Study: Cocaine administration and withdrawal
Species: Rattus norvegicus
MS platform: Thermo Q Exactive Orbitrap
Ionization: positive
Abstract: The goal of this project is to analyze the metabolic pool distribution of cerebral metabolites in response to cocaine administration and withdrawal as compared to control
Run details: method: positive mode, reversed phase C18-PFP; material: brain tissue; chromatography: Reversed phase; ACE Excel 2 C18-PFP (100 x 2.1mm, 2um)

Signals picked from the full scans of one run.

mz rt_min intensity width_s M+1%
555.6 5.83 2.8e4 4 -
416.8 5.84 1.1e5 2 -
607.4 5.84 5.3e4 5 -
397.2 5.84 4.8e4 4 -
887.6 5.84 2.9e4 5 -
609.4 5.85 1.2e5 8 -
903.6 5.85 4.5e4 5 -
586.1 5.85 4.4e4 3 35
373.1 5.85 4.2e4 4 -
96.2 5.85 3.5e4 8 -
455.8 5.85 3.0e4 4 -
688.3 5.85 2.9e4 2 -
565.4 5.85 2.9e4 5 -
282.8 5.85 6.5e4 7 -
814.9 5.85 5.8e4 4 -
627.3 5.85 5.4e4 2 -
603.4 5.85 4.8e4 3 -
884.7 5.85 4.5e4 4 -
618.4 5.85 3.8e4 2 -
370.3 5.85 3.7e4 5 -
407.4 5.85 3.2e4 5 -
619.3 5.86 5.5e4 2 56
621.3 5.86 4.7e4 2 64
492.3 5.86 4.6e4 3 -
709.5 5.86 4.5e4 3 -
629.3 5.86 4.5e4 4 -
379.0 5.86 3.9e4 3 -
631.2 5.86 3.9e4 5 -
623.4 5.86 3.8e4 4 -
727.6 5.86 3.6e4 3 66
400.7 5.86 3.6e4 2 -
283.3 5.86 3.1e4 4 -
491.2 5.86 3.1e4 4 -
626.4 5.87 3.3e4 3 -
492.9 5.87 3.1e4 4 -
723.5 5.87 3.0e4 5 -
773.4 5.87 2.9e4 6 -
371.1 5.87 1.1e5 3 -
387.3 5.87 8.5e4 3 -
660.3 5.87 4.0e4 7 -
359.2 5.88 1.1e5 2 29
750.6 5.88 6.1e4 2 -
763.4 5.88 4.0e4 2 -
493.9 5.88 3.2e4 2 -
454.9 5.88 3.2e4 4 -
268.9 5.89 3.6e4 10 -
268.5 5.90 3.8e4 3 -
274.5 5.92 3.5e4 6 -
104.3 5.93 4.5e4 6 -
882.3 5.93 7.1e4 5 65
775.1 5.93 3.2e4 4 -
507.6 5.94 4.9e4 2 -
468.0 5.94 3.2e4 3 -
825.9 5.95 8.6e4 3 -
621.9 5.95 6.8e4 3 -
430.3 5.95 3.0e4 4 -
409.9 5.96 1.0e5 3 -
828.6 5.96 8.7e4 2 35
618.6 5.96 6.6e4 2 -
408.8 5.96 6.3e4 3 -
459.3 5.96 4.5e4 3 -
634.6 5.96 4.4e4 3 34
184.4 5.96 3.8e4 4 -
861.5 5.96 3.7e4 2 -
832.8 5.96 1.2e5 2 -
834.8 5.96 1.2e5 3 16
801.4 5.96 1.2e5 4 -
604.2 5.96 1.2e5 2 33
495.5 5.96 1.0e5 2 -
899.9 5.96 1.0e5 2 -
847.0 5.96 1.0e5 3 -
848.1 5.96 8.9e4 2 -
611.5 5.96 8.1e4 2 -
413.0 5.96 8.1e4 3 -
680.9 5.96 6.3e4 3 -
510.5 5.96 6.1e4 4 -
891.2 5.96 5.2e4 4 50
440.1 5.96 5.1e4 5 -
851.4 5.96 4.9e4 2 -
926.7 5.96 4.5e4 2 -
843.2 5.96 4.4e4 3 -
635.1 5.96 4.3e4 2 -
885.1 5.96 4.3e4 2 -
925.7 5.96 3.7e4 4 -
889.1 5.96 3.6e4 2 -
674.3 5.96 3.4e4 3 69
422.1 5.96 3.2e4 4 -
480.3 5.96 3.1e4 5 -
930.7 5.96 3.0e4 2 -
637.7 5.97 1.3e5 2 41
833.5 5.97 1.3e5 2 -
901.0 5.97 1.1e5 2 24
507.3 5.97 9.6e4 2 -
409.4 5.97 9.5e4 4 -
923.7 5.97 7.8e4 2 35
692.5 5.97 7.3e4 2 54
835.5 5.97 7.1e4 3 -
966.5 5.97 6.2e4 2 -
687.3 5.97 6.2e4 2 -
638.4 5.97 6.1e4 4 -
508.1 5.97 5.9e4 2 -
603.7 5.97 5.3e4 5 -
887.1 5.97 5.0e4 3 -
862.7 5.97 4.8e4 3 -
830.6 5.97 4.8e4 3 -
661.2 5.97 4.4e4 7 43
980.0 5.97 4.1e4 2 61
881.2 5.97 3.9e4 2 -
657.5 5.97 3.4e4 3 -
999.7 5.97 3.1e4 2 -
576.8 5.97 2.8e4 6 -
427.3 5.98 1.1e5 2 43
847.4 5.98 5.9e4 4 -
535.7 5.98 5.6e4 4 -
533.6 5.98 4.7e4 4 -
509.0 5.98 4.7e4 2 -
439.4 5.98 3.5e4 7 -
526.4 5.98 3.0e4 5 -
502.4 5.98 2.9e4 2 -
511.8 5.98 3.2e4 5 -
456.1 5.99 7.2e4 5 -
203.1 5.99 6.1e4 7 -
356.5 5.99 4.4e4 4 -
359.1 5.99 3.9e4 3 -
550.4 5.99 3.7e4 3 -
302.7 5.99 3.6e4 5 -
271.0 5.99 3.6e4 6 -
258.9 5.99 3.5e4 4 -
391.1 5.99 3.4e4 7 -
304.4 5.99 3.0e4 4 -
208.0 6.00 1.4e5 3 -
334.7 6.00 6.1e4 3 -
288.9 6.00 6.0e4 4 -
274.2 6.00 4.7e4 4 -
314.8 6.00 4.4e4 4 -
288.1 6.00 4.3e4 2 -
382.9 6.00 3.6e4 3 -
301.2 6.00 3.6e4 6 -
273.0 6.00 3.4e4 6 -
227.1 6.00 3.3e4 11 -
313.0 6.00 3.3e4 9 -
316.8 6.00 3.1e4 3 -
814.9 6.00 3.0e4 3 -
424.3 6.00 2.9e4 2 -
260.2 6.00 2.9e4 5 -
161.0 6.00 1.4e5 4 -
256.9 6.00 1.1e5 3 19
328.1 6.00 9.6e4 2 -
457.1 6.00 4.8e4 4 -
254.6 6.00 4.5e4 3 -
242.9 6.00 4.4e4 2 -
354.6 6.00 3.8e4 5 -
358.1 6.00 3.2e4 5 -
566.5 6.00 2.9e4 5 -
274.9 6.01 4.7e4 5 -
256.2 6.01 4.1e4 13 -
249.2 6.01 3.3e4 4 -
385.0 6.01 3.2e4 4 -
313.9 6.02 3.5e4 6 -
262.9 6.02 3.9e4 5 -
594.3 6.03 5.0e4 16 -
612.2 6.04 4.1e4 7 -
409.1 6.05 7.5e4 2 -
660.3 6.05 4.3e4 6 -
862.2 6.09 3.1e4 4 -
393.2 6.10 4.9e4 3 -
413.0 6.10 4.9e4 3 -
654.2 6.10 3.7e4 5 58
714.3 6.10 3.6e4 5 52
414.9 6.10 3.5e4 4 -
593.3 6.10 3.3e4 8 -
667.5 6.10 3.1e4 5 62
636.2 6.11 1.3e5 3 38
610.3 6.11 1.2e5 13 -
410.9 6.11 9.1e4 3 -
606.4 6.11 5.4e4 14 -
376.1 6.11 5.4e4 14 -
662.5 6.11 4.9e4 2 64
412.1 6.11 4.4e4 4 -
902.5 6.11 4.4e4 12 -
402.9 6.11 4.4e4 3 -
642.4 6.11 4.3e4 5 -
591.3 6.11 3.6e4 5 -
905.7 6.11 3.5e4 4 -
904.5 6.11 3.3e4 15 -
414.1 6.11 3.3e4 7 -
419.2 6.11 3.3e4 9 -
500.1 6.11 3.2e4 8 -
883.0 6.11 3.1e4 9 -
664.4 6.11 3.1e4 4 62
404.1 6.11 3.0e4 3 -
388.0 6.11 2.9e4 17 -
489.4 6.11 2.8e4 6 -
876.4 6.11 3.0e4 11 72
602.4 6.12 4.4e4 12 -
315.1 6.13 2.9e4 11 -
882.1 6.14 4.6e4 6 -
355.1 6.14 2.8e4 3 -
903.6 6.14 4.7e4 11 -
288.6 6.14 3.9e4 5 -
208.1 6.14 3.4e4 5 -
596.3 6.14 3.1e4 11 -
604.3 6.15 6.4e4 13 -
605.4 6.15 4.8e4 9 -
254.9 6.15 4.6e4 17 -
101.2 6.16 1.2e5 7 -
268.7 6.16 1.1e5 17 -
314.2 6.16 5.3e4 7 -
105.0 6.16 4.9e4 4 -
104.3 6.16 4.4e4 5 -
650.3 6.16 3.9e4 10 -
330.9 6.16 3.0e4 7 -
537.6 6.17 3.5e4 6 -
288.0 6.17 3.2e4 14 -
700.2 6.18 4.9e4 3 55
423.1 6.18 4.7e4 3 -
684.1 6.18 3.2e4 4 -
234.0 6.19 5.1e4 26 -
268.1 6.20 6.5e4 3 -
639.3 6.20 4.8e4 9 -
607.6 6.21 6.9e4 13 -
288.3 6.21 3.9e4 4 -
237.1 6.21 3.4e4 21 -
251.1 6.22 7.7e4 18 -
641.4 6.22 6.0e4 4 -
281.3 6.22 3.4e4 15 -
638.3 6.23 8.2e4 5 -
640.3 6.23 2.9e4 3 -
155.1 6.24 1.0e5 11 -
279.2 6.25 4.7e4 22 -
881.6 6.25 3.7e4 5 -
274.9 6.25 3.6e4 5 -
266.0 6.25 3.2e4 8 -
282.0 6.25 3.0e4 7 -
212.8 6.25 7.4e4 8 -
300.3 6.25 5.7e4 12 -
176.1 6.25 4.5e4 3 -
208.0 6.25 3.9e4 8 -
88.2 6.25 3.1e4 3 -
250.1 6.25 2.9e4 14 -
198.9 6.26 1.3e5 14 -
172.2 6.26 1.0e5 3 -
200.9 6.26 7.5e4 7 -
329.0 6.26 3.4e4 5 -
261.0 6.26 3.0e4 6 -
202.1 6.27 4.4e4 10 -
210.9 6.27 4.2e4 31 -
264.9 6.27 3.7e4 7 -
286.0 6.27 3.3e4 7 -
296.9 6.27 3.1e4 4 -
303.8 6.27 3.0e4 6 -
198.0 6.27 1.1e5 11 -
183.0 6.27 6.1e4 13 -
220.1 6.27 4.1e4 8 -
174.1 6.27 3.8e4 13 -
165.0 6.29 1.1e5 20 -
116.2 6.29 9.7e4 10 -
127.2 6.29 8.7e4 23 -
216.2 6.29 4.1e4 10 -
200.1 6.29 3.9e4 13 -
280.0 6.29 3.3e4 4 -
193.2 6.29 3.1e4 26 -
164.1 6.29 9.9e4 16 -
205.1 6.29 5.7e4 9 -
295.0 6.29 5.6e4 4 -
212.1 6.29 5.5e4 8 -
218.1 6.30 3.3e4 15 -
194.0 6.31 8.7e4 13 -
184.1 6.32 4.8e4 16 -
221.2 6.32 4.1e4 11 -
233.2 6.32 3.0e4 19 -
128.2 6.32 2.9e4 27 -
147.1 6.32 8.7e4 18 -
188.0 6.32 4.6e4 8 -
95.5 6.32 4.3e4 7 -
239.0 6.34 2.8e4 9 -
96.0 6.36 9.0e4 11 -
96.1 6.48 4.4e4 2 -
209.8 6.60 8.8e4 35 -
96.3 6.66 3.6e4 4 -
